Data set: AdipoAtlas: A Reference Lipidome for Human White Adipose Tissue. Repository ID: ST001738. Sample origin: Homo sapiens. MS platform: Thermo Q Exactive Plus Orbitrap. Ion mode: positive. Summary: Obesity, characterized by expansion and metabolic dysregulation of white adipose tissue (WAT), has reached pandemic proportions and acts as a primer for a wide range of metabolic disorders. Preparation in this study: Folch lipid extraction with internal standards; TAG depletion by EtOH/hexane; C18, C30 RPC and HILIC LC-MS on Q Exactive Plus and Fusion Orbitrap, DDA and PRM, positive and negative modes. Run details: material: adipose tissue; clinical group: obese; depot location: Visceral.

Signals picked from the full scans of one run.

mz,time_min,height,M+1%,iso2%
158.027,0.06,2.7e7,-,-
141.000,0.07,1.0e7,-,-
158.027,0.18,2.2e7,-,-
158.027,0.25,2.6e7,-,-
141.000,0.25,8.8e6,-,-
141.000,0.38,6.8e6,-,-
158.027,0.49,2.6e7,6,-
231.116,0.49,1.3e7,12,-
141.000,0.49,8.1e6,-,-
144.982,0.50,2.1e7,4,46
113.071,0.50,8.0e6,-,-
102.092,0.50,5.2e7,6,-
111.092,0.50,3.2e7,-,-
125.107,0.50,2.7e7,-,-
141.102,0.50,2.3e7,-,-
114.092,0.50,2.1e7,-,-
127.087,0.50,1.9e7,-,-
116.107,0.50,1.9e7,-,-
112.076,0.50,1.8e7,-,-
113.108,0.50,1.8e7,-,-
101.108,0.50,1.7e7,-,-
138.103,0.50,1.6e7,-,-
169.134,0.50,1.5e7,-,-
140.118,0.50,1.3e7,-,-
143.118,0.50,1.3e7,-,-
128.107,0.50,1.2e7,-,-
130.123,0.50,1.2e7,-,-
172.133,0.50,1.1e7,-,-
156.138,0.50,1.1e7,-,-
129.102,0.50,1.0e7,-,-
112.087,0.50,1.0e7,-,-
142.123,0.50,1.0e7,-,-
144.138,0.50,9.8e6,-,-
154.134,0.50,9.0e6,-,-
126.103,0.50,8.7e6,-,-
100.076,0.50,8.1e6,9,-
249.171,0.50,7.8e6,-,-
124.087,0.50,7.5e6,-,-
171.149,0.50,7.3e6,-,-
237.171,0.50,6.7e6,-,-
